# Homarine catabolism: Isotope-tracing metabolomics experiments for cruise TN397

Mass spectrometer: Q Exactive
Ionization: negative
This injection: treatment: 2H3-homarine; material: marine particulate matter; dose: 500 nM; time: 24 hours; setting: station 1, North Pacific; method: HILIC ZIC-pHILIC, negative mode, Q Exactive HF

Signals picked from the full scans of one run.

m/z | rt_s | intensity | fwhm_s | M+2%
117.0197 | 1229 | 9.6e4 | 10 | -
99.0077 | 1229 | 3.9e4 | 29 | -
230.1048 | 1230 | 4.5e4 | 22 | -
83.0321 | 1230 | 4.2e4 | 11 | -
232.0841 | 1231 | 5.0e4 | 41 | -
139.0140 | 1231 | 4.2e4 | 9 | -
214.0810 | 1233 | 6.3e4 | 4 | -
167.0569 | 1233 | 4.3e4 | 42 | -
123.0667 | 1233 | 3.9e4 | 9 | -
156.9424 | 1236 | 7.0e4 | 88 | -
134.0545 | 1236 | 3.9e4 | 11 | -
61.0272 | 1237 | 9.2e4 | 20 | -
123.0384 | 1237 | 7.5e4 | 37 | -
164.0652 | 1237 | 7.3e4 | 8 | -
177.0413 | 1237 | 6.3e4 | 121 | -
135.0385 | 1237 | 5.4e4 | 34 | -
68.0243 | 1239 | 5.7e4 | 79 | -
61.0021 | 1240 | 1.9e5 | 6 | -
164.0571 | 1240 | 4.6e4 | 11 | -
140.0457 | 1241 | 2.0e5 | 42 | -
210.0782 | 1241 | 6.4e4 | 4 | -
109.0033 | 1241 | 4.4e4 | 21 | -
256.9470 | 1241 | 4.3e4 | 6 | -
117.0197 | 1241 | 1.1e5 | 11 | -
203.0935 | 1241 | 8.0e4 | 20 | -
147.0557 | 1241 | 7.7e4 | 9 | -
196.0625 | 1241 | 5.9e4 | 6 | -
172.0510 | 1241 | 5.3e4 | 41 | -
226.0734 | 1241 | 3.9e4 | 14 | -
103.0390 | 1242 | 4.3e4 | 27 | -
207.9530 | 1243 | 5.7e4 | 98 | -
89.9798 | 1243 | 4.9e4 | 45 | -
102.0186 | 1243 | 4.2e4 | 13 | -
160.0622 | 1244 | 1.0e5 | 35 | -
155.0356 | 1244 | 5.8e4 | 53 | -
225.0892 | 1244 | 5.1e4 | 21 | -
167.0567 | 1244 | 4.6e4 | 5 | -
190.0618 | 1244 | 4.5e4 | 28 | -
153.0298 | 1244 | 4.3e4 | 39 | -
61.1154 | 1245 | 2.1e5 | 37 | -
138.0301 | 1245 | 1.4e5 | 64 | -
214.0811 | 1245 | 8.5e4 | 10 | -
199.0621 | 1245 | 5.6e4 | 42 | -
228.0698 | 1245 | 3.9e4 | 18 | -
93.0003 | 1247 | 5.4e4 | 36 | -
227.0575 | 1247 | 4.8e4 | 19 | -
61.0369 | 1248 | 6.0e4 | 10 | -
141.0661 | 1248 | 6.0e4 | 19 | -
222.9299 | 1249 | 5.6e4 | 16 | -
112.0030 | 1249 | 4.7e4 | 69 | -
61.0269 | 1252 | 7.6e4 | 11 | -
127.0140 | 1252 | 4.9e4 | 27 | -
176.0824 | 1252 | 4.2e4 | 15 | -
148.0621 | 1252 | 4.2e4 | 5 | -
82.9599 | 1253 | 5.5e4 | 34 | -
93.0197 | 1253 | 4.3e4 | 23 | -
69.0163 | 1253 | 3.9e4 | 7 | -
164.0571 | 1254 | 3.9e4 | 7 | -
88.0394 | 1254 | 3.9e4 | 26 | -
61.0041 | 1256 | 1.0e5 | 16 | -
117.0195 | 1256 | 7.3e4 | 18 | -
283.2648 | 1257 | 5.6e4 | 24 | -
133.9843 | 1259 | 1.7e5 | 257 | -
109.9410 | 1261 | 6.7e4 | 49 | -
61.0174 | 1262 | 4.3e5 | 4 | -
61.0085 | 1262 | 9.8e4 | 19 | -
148.0622 | 1262 | 4.0e4 | 13 | -
92.0324 | 1263 | 8.5e4 | 32 | -
143.0705 | 1266 | 4.3e4 | 9 | -
122.0713 | 1267 | 5.0e4 | 10 | -
137.9397 | 1267 | 1.4e5 | 32 | -
61.0084 | 1267 | 8.8e4 | 8 | -
168.0409 | 1267 | 6.3e4 | 7 | -
112.0506 | 1267 | 5.7e4 | 17 | -
155.0357 | 1267 | 5.6e4 | 7 | -
137.0711 | 1267 | 4.2e4 | 22 | -
61.0272 | 1268 | 1.1e5 | 16 | -
263.9120 | 1268 | 5.0e4 | 12 | -
156.0407 | 1268 | 4.7e4 | 37 | -
214.0816 | 1269 | 6.7e4 | 6 | -
96.0193 | 1269 | 6.0e4 | 31 | -
204.0888 | 1269 | 5.5e4 | 32 | -
136.0143 | 1269 | 4.6e4 | 6 | -
141.0661 | 1271 | 4.1e4 | 17 | -
61.0089 | 1273 | 1.2e5 | 12 | -
61.0045 | 1273 | 8.8e4 | 14 | -
114.0551 | 1273 | 4.6e4 | 23 | -
199.1701 | 1273 | 4.5e4 | 15 | -
117.0911 | 1273 | 3.9e4 | 7 | -
61.0270 | 1275 | 8.7e4 | 14 | -
182.0566 | 1275 | 4.3e4 | 20 | -
76.9902 | 1276 | 4.3e5 | 440 | -
147.0556 | 1276 | 5.6e4 | 30 | -
199.0622 | 1276 | 5.0e4 | 28 | -
176.0654 | 1276 | 4.7e4 | 13 | -
232.0842 | 1276 | 4.1e4 | 11 | -
107.0369 | 1277 | 6.5e4 | 6 | -
225.0892 | 1277 | 4.7e4 | 34 | -
230.1049 | 1277 | 4.1e4 | 12 | -
135.0385 | 1277 | 4.0e4 | 19 | -
172.0069 | 1278 | 4.4e4 | 7 | -
124.0140 | 1279 | 6.3e4 | 20 | -
121.0591 | 1279 | 4.7e4 | 50 | -
227.0576 | 1279 | 4.6e4 | 18 | -
112.0506 | 1279 | 4.1e4 | 18 | -
117.0196 | 1280 | 1.0e5 | 11 | -
214.0807 | 1280 | 7.9e4 | 20 | -
205.1596 | 1280 | 4.2e4 | 30 | -
93.0196 | 1281 | 4.9e4 | 7 | -
103.0390 | 1281 | 4.0e4 | 20 | -
61.0175 | 1282 | 4.2e5 | 5 | -
82.9599 | 1283 | 6.9e4 | 45 | -
168.0772 | 1283 | 5.0e4 | 10 | -
283.2646 | 1283 | 4.7e4 | 12 | -
112.0030 | 1283 | 4.4e4 | 18 | -
82.0481 | 1283 | 3.8e4 | 6 | -
117.0197 | 1284 | 1.0e5 | 6 | -
213.0738 | 1284 | 7.6e4 | 6 | -
218.0682 | 1284 | 6.0e4 | 20 | -
207.0885 | 1284 | 5.8e4 | 71 | -
136.0143 | 1284 | 5.2e4 | 11 | -
172.0511 | 1284 | 4.2e4 | 10 | -
153.0298 | 1285 | 6.1e4 | 7 | -
168.0409 | 1286 | 4.6e4 | 10 | -
83.0321 | 1286 | 4.4e4 | 28 | -
61.0086 | 1287 | 1.2e5 | 17 | -
164.0652 | 1287 | 5.1e4 | 15 | -
164.0571 | 1288 | 3.9e4 | 11 | -
61.9982 | 1289 | 1.1e5 | 40 | -
107.0369 | 1290 | 6.3e4 | 6 | -
61.0271 | 1291 | 8.7e4 | 43 | -
117.0196 | 1291 | 7.8e4 | 5 | -
89.9798 | 1291 | 5.9e4 | 72 | -
99.0077 | 1291 | 4.4e4 | 7 | -
61.0014 | 1292 | 3.1e5 | 6 | -
219.0886 | 1292 | 4.4e4 | 18 | -
213.0878 | 1292 | 3.9e4 | 10 | -
61.0431 | 1293 | 4.4e4 | 9 | -
168.0773 | 1293 | 4.2e4 | 12 | -
243.1000 | 1293 | 3.9e4 | 8 | -
66.0166 | 1293 | 5.3e4 | 18 | -
111.0190 | 1294 | 3.1e5 | 61 | -
117.0194 | 1294 | 8.1e4 | 10 | -
61.0174 | 1295 | 2.4e5 | 8 | -
69.0163 | 1295 | 4.9e4 | 14 | -
93.0196 | 1295 | 4.7e4 | 12 | -
137.0711 | 1295 | 4.1e4 | 10 | -
226.8871 | 1297 | 3.9e4 | 14 | -
214.0805 | 1298 | 8.5e4 | 16 | -
168.0409 | 1298 | 5.8e4 | 19 | -
203.0572 | 1298 | 4.8e4 | 32 | -
176.0825 | 1299 | 6.0e4 | 22 | -
283.2650 | 1299 | 3.9e4 | 6 | -
61.0019 | 1300 | 2.0e5 | 5 | -
140.0457 | 1300 | 1.9e5 | 21 | -
114.0187 | 1300 | 1.8e5 | 94 | -
61.0088 | 1300 | 1.3e5 | 18 | -
176.0573 | 1300 | 6.7e4 | 47 | -
148.0621 | 1300 | 6.5e4 | 27 | -
155.0356 | 1300 | 6.3e4 | 19 | -
190.0618 | 1300 | 4.8e4 | 25 | -
226.0734 | 1300 | 4.7e4 | 10 | -
109.0033 | 1300 | 4.7e4 | 15 | -
136.0143 | 1300 | 4.0e4 | 12 | -
141.0661 | 1302 | 5.1e4 | 47 | -
241.0847 | 1302 | 3.9e4 | 14 | -
121.0591 | 1305 | 4.9e4 | 6 | -
220.0838 | 1305 | 4.8e4 | 13 | -
180.0410 | 1305 | 4.0e4 | 19 | -
263.9118 | 1305 | 4.5e4 | 6 | -
117.0196 | 1306 | 1.1e5 | 11 | -
112.0030 | 1307 | 5.5e4 | 19 | -
139.0617 | 1307 | 4.3e4 | 23 | -
190.0618 | 1307 | 3.9e4 | 9 | -
157.0114 | 1308 | 7.9e4 | 16 | -
200.0939 | 1308 | 6.5e4 | 102 | -
147.0556 | 1308 | 5.9e4 | 37 | -
153.0662 | 1308 | 5.4e4 | 14 | -
230.1048 | 1308 | 5.0e4 | 28 | -
283.2647 | 1308 | 4.4e4 | 35 | -
88.0393 | 1309 | 4.9e4 | 31 | -
164.0652 | 1309 | 4.6e4 | 23 | -
124.0395 | 1309 | 3.9e4 | 6 | -
103.0292 | 1312 | 4.7e4 | 13 | -
272.9245 | 1312 | 4.0e4 | 6 | -
61.0014 | 1313 | 3.1e5 | 6 | -
168.0772 | 1313 | 4.0e4 | 12 | -
61.0175 | 1318 | 3.5e5 | 17 | -
169.0514 | 1318 | 7.1e4 | 11 | -
196.0626 | 1318 | 5.5e4 | 89 | -
103.0139 | 1318 | 4.4e4 | 15 | -
117.0195 | 1319 | 8.6e4 | 7 | -
135.0384 | 1321 | 4.6e4 | 6 | -
61.0051 | 1322 | 5.9e4 | 10 | -
199.0735 | 1322 | 4.9e4 | 14 | -
109.9410 | 1323 | 5.5e4 | 58 | -
118.0037 | 1323 | 5.3e4 | 88 | -
61.0016 | 1324 | 2.4e5 | 7 | -
99.0553 | 1324 | 5.5e4 | 33 | -
232.0839 | 1324 | 4.5e4 | 19 | -
188.0938 | 1324 | 4.1e4 | 6 | -
117.0197 | 1325 | 1.0e5 | 7 | -
176.0572 | 1325 | 5.6e4 | 16 | -
228.0698 | 1325 | 4.9e4 | 35 | -
125.0540 | 1325 | 4.3e4 | 8 | -
226.0735 | 1325 | 4.1e4 | 17 | -
129.0297 | 1326 | 9.9e4 | 91 | -
158.0716 | 1327 | 6.6e4 | 50 | -
176.0824 | 1327 | 6.3e4 | 37 | -
213.0878 | 1327 | 4.3e4 | 12 | -
124.0393 | 1327 | 3.9e4 | 7 | -
117.0196 | 1329 | 1.4e5 | 6 | -
200.0576 | 1329 | 8.2e4 | 14 | -
225.0892 | 1329 | 4.8e4 | 18 | -
135.0384 | 1329 | 4.7e4 | 10 | -
229.0844 | 1329 | 4.7e4 | 11 | -
211.0736 | 1329 | 4.6e4 | 21 | -
204.0887 | 1330 | 6.3e4 | 120 | -
198.0227 | 1330 | 4.6e4 | 7 | -
143.0454 | 1330 | 3.9e4 | 20 | -
164.0823 | 1331 | 7.2e4 | 13 | -
100.9982 | 1331 | 4.0e4 | 19 | -
156.0408 | 1332 | 5.2e4 | 27 | -
108.0323 | 1332 | 4.6e4 | 16 | -
181.0726 | 1332 | 4.0e4 | 4 | -
182.0566 | 1332 | 6.4e4 | 17 | -
124.0587 | 1332 | 4.6e4 | 7 | -
219.0885 | 1332 | 4.5e4 | 18 | -
107.0604 | 1332 | 4.3e4 | 9 | -
168.0772 | 1332 | 4.2e4 | 17 | -
83.0321 | 1332 | 3.9e4 | 19 | -
82.9599 | 1333 | 5.9e4 | 53 | -
199.0736 | 1334 | 4.5e4 | 8 | -
93.0196 | 1335 | 5.5e4 | 34 | -
118.0037 | 1335 | 5.0e4 | 17 | -
117.0195 | 1336 | 1.2e5 | 5 | -
146.0464 | 1336 | 4.7e4 | 19 | -
68.0243 | 1337 | 6.2e4 | 20 | -
126.0187 | 1337 | 5.6e4 | 116 | -
66.0166 | 1337 | 5.5e4 | 24 | -
192.0776 | 1337 | 3.9e4 | 6 | -
164.0652 | 1338 | 4.7e4 | 6 | -
136.0144 | 1338 | 4.5e4 | 27 | -
108.0274 | 1338 | 4.5e4 | 9 | -
61.0088 | 1339 | 1.8e5 | 58 | -
61.0271 | 1339 | 1.0e5 | 17 | -
190.9182 | 1339 | 4.3e4 | 10 | -
124.0143 | 1339 | 3.9e4 | 10 | -
114.0186 | 1340 | 1.8e5 | 35 | -
143.0355 | 1340 | 7.0e4 | 21 | -
227.0577 | 1341 | 4.7e4 | 18 | -
124.0394 | 1343 | 4.1e4 | 18 | -
226.8857 | 1344 | 4.1e4 | 27 | -
88.9870 | 1344 | 5.8e4 | 57 | -
169.0514 | 1344 | 5.0e4 | 16 | -
69.0163 | 1344 | 4.7e4 | 16 | -
113.0234 | 1344 | 4.5e4 | 17 | -
121.0591 | 1345 | 4.7e4 | 47 | -
61.0011 | 1346 | 3.7e5 | 6 | -
61.0363 | 1346 | 9.0e4 | 45 | -
228.0890 | 1346 | 8.5e4 | 29 | -
213.0738 | 1346 | 8.2e4 | 8 | -
218.0681 | 1346 | 4.4e4 | 11 | -
96.0318 | 1346 | 4.2e4 | 7 | -
114.0186 | 1347 | 1.5e5 | 4 | -
115.0058 | 1347 | 5.5e4 | 72 | -
123.0667 | 1347 | 3.8e4 | 10 | -
190.0617 | 1348 | 4.9e4 | 6 | -
107.0605 | 1348 | 4.0e4 | 8 | -
114.0551 | 1348 | 3.9e4 | 19 | -
61.0270 | 1349 | 8.7e4 | 6 | -
205.1595 | 1349 | 5.2e4 | 16 | -
196.0626 | 1349 | 4.3e4 | 32 | -
174.0780 | 1352 | 7.3e4 | 33 | -
210.0783 | 1354 | 8.2e4 | 20 | -
243.0997 | 1354 | 4.9e4 | 13 | -
156.0407 | 1355 | 5.2e4 | 24 | -
69.0163 | 1356 | 6.3e4 | 8 | -
241.0847 | 1356 | 5.0e4 | 8 | -
101.0234 | 1357 | 1.6e5 | 78 | -
148.0621 | 1357 | 5.9e4 | 45 | -
122.0714 | 1357 | 5.9e4 | 45 | -
219.0886 | 1357 | 4.2e4 | 6 | -
158.0717 | 1357 | 4.0e4 | 7 | -
125.0711 | 1358 | 5.6e4 | 28 | -
96.0318 | 1358 | 4.7e4 | 7 | -
113.0234 | 1358 | 4.5e4 | 9 | -
180.0409 | 1359 | 4.6e4 | 14 | -
61.9982 | 1360 | 1.0e5 | 18 | -
214.0805 | 1360 | 8.4e4 | 12 | -
76.9689 | 1360 | 6.4e4 | 29 | -
226.0735 | 1360 | 4.2e4 | 9 | -
211.0737 | 1360 | 3.9e4 | 14 | -
61.0044 | 1361 | 7.9e4 | 21 | -
167.0456 | 1361 | 6.1e4 | 22 | -
124.0532 | 1361 | 4.3e4 | 6 | -
138.9135 | 1361 | 4.2e4 | 6 | -
208.9497 | 1363 | 6.3e4 | 59 | -
143.0706 | 1363 | 3.9e4 | 16 | -
117.0198 | 1364 | 1.1e5 | 15 | -
157.0115 | 1364 | 7.1e4 | 54 | -
84.0443 | 1364 | 5.8e4 | 38 | -
155.0356 | 1365 | 6.5e4 | 8 | -
93.0194 | 1365 | 4.9e4 | 12 | -
225.0892 | 1365 | 4.1e4 | 25 | -
61.0369 | 1366 | 6.8e4 | 32 | -
123.0667 | 1366 | 4.1e4 | 15 | -
77.0134 | 1367 | 5.1e4 | 8 | -
61.0012 | 1368 | 2.8e5 | 17 | -
139.0617 | 1368 | 4.7e4 | 44 | -
227.0577 | 1368 | 3.9e4 | 10 | -
151.0699 | 1369 | 4.5e4 | 11 | -
106.0163 | 1370 | 4.6e4 | 6 | -
76.9902 | 1370 | 4.5e5 | 28 | -
115.0058 | 1371 | 4.5e4 | 13 | -
128.0092 | 1372 | 4.6e4 | 14 | -
125.0540 | 1372 | 4.0e4 | 11 | -
96.0557 | 1373 | 1.5e5 | 50 | -
180.0774 | 1373 | 1.0e5 | 7 | -
61.0046 | 1373 | 8.5e4 | 6 | -
117.0449 | 1373 | 7.0e4 | 63 | -
181.0727 | 1373 | 6.1e4 | 43 | -
176.0824 | 1373 | 6.0e4 | 33 | -
230.1047 | 1373 | 5.5e4 | 11 | -
142.0614 | 1373 | 4.8e4 | 13 | -
76.9689 | 1374 | 5.9e4 | 18 | -
84.0444 | 1374 | 5.4e4 | 14 | -
226.0735 | 1374 | 4.8e4 | 10 | -
148.0621 | 1374 | 4.5e4 | 5 | -
124.0507 | 1375 | 4.5e5 | 21 | -
214.0808 | 1375 | 8.4e4 | 31 | -
61.0275 | 1375 | 7.0e4 | 10 | -
169.0514 | 1375 | 6.3e4 | 27 | -
225.0893 | 1375 | 4.9e4 | 8 | -
111.9880 | 1375 | 4.8e4 | 40 | -
137.0712 | 1375 | 4.7e4 | 26 | -
145.0399 | 1377 | 4.6e4 | 6 | -
143.0705 | 1377 | 3.9e4 | 12 | -
188.0574 | 1378 | 1.0e5 | 16 | -
158.0717 | 1378 | 5.1e4 | 19 | -
137.0460 | 1379 | 1.6e5 | 32 | -
135.0668 | 1379 | 1.0e5 | 24 | -
149.0543 | 1379 | 1.0e5 | 13 | -
162.0778 | 1379 | 8.8e4 | 11 | -
180.0409 | 1379 | 6.8e4 | 10 | -
61.0431 | 1379 | 5.5e4 | 6 | -
126.0664 | 1379 | 4.9e4 | 23 | -
219.0885 | 1379 | 4.8e4 | 21 | -
83.0321 | 1379 | 4.6e4 | 19 | -
96.0274 | 1379 | 4.2e4 | 14 | -
178.0728 | 1379 | 4.1e4 | 4 | -
85.0396 | 1380 | 1.0e5 | 34 | -
125.0711 | 1380 | 5.3e4 | 17 | -
114.0551 | 1380 | 4.8e4 | 16 | -
111.0190 | 1381 | 3.9e5 | 27 | -
89.0134 | 1381 | 2.7e5 | 62 | -
116.0244 | 1381 | 2.7e5 | 140 | -
117.0199 | 1381 | 1.9e5 | 14 | -
144.0559 | 1381 | 1.7e5 | 62 | -
119.0354 | 1381 | 8.4e4 | 8 | -
147.0556 | 1381 | 8.0e4 | 42 | -
189.0415 | 1381 | 5.9e4 | 10 | -
131.0436 | 1381 | 4.9e4 | 19 | -
164.0653 | 1381 | 4.7e4 | 17 | -
196.0724 | 1381 | 4.1e4 | 5 | -
230.0683 | 1382 | 7.2e4 | 15 | -
141.0661 | 1382 | 6.1e4 | 53 | -
139.0141 | 1382 | 5.7e4 | 23 | -
68.0243 | 1382 | 5.7e4 | 32 | -
103.0139 | 1382 | 5.1e4 | 13 | -
213.0738 | 1383 | 7.8e4 | 15 | -
61.9696 | 1383 | 4.6e4 | 5 | -
148.0621 | 1383 | 4.2e4 | 6 | -
117.0198 | 1384 | 1.2e5 | 5 | -
61.9982 | 1385 | 9.3e4 | 18 | -
118.0037 | 1385 | 6.3e4 | 83 | -
146.0464 | 1385 | 5.9e4 | 41 | -
196.0625 | 1385 | 4.4e4 | 19 | -
241.0845 | 1386 | 4.4e4 | 16 | -
82.0481 | 1386 | 4.1e4 | 16 | -
135.9818 | 1386 | 4.0e4 | 21 | -
174.0780 | 1387 | 7.6e4 | 3 | -
218.0682 | 1387 | 6.6e4 | 33 | -
186.0669 | 1387 | 4.8e4 | 6 | -
117.0197 | 1388 | 1.3e5 | 6 | -
92.9589 | 1388 | 4.7e4 | 15 | -
207.0522 | 1388 | 3.9e4 | 7 | -
80.0243 | 1389 | 7.5e4 | 64 | -
185.0463 | 1389 | 6.5e4 | 19 | -
122.0432 | 1390 | 5.0e4 | 15 | -
84.0444 | 1392 | 5.2e4 | 9 | -
111.0190 | 1393 | 4.5e5 | 6 | -
96.9590 | 1393 | 3.2e5 | 7 | -
108.0557 | 1393 | 1.3e5 | 82 | -
199.0622 | 1393 | 6.4e4 | 108 | -
219.0886 | 1393 | 4.2e4 | 9 | -
150.0665 | 1394 | 4.3e5 | 234 | -
172.0511 | 1394 | 7.0e4 | 48 | -
220.0839 | 1394 | 6.7e4 | 11 | -
217.0728 | 1394 | 6.2e4 | 64 | -
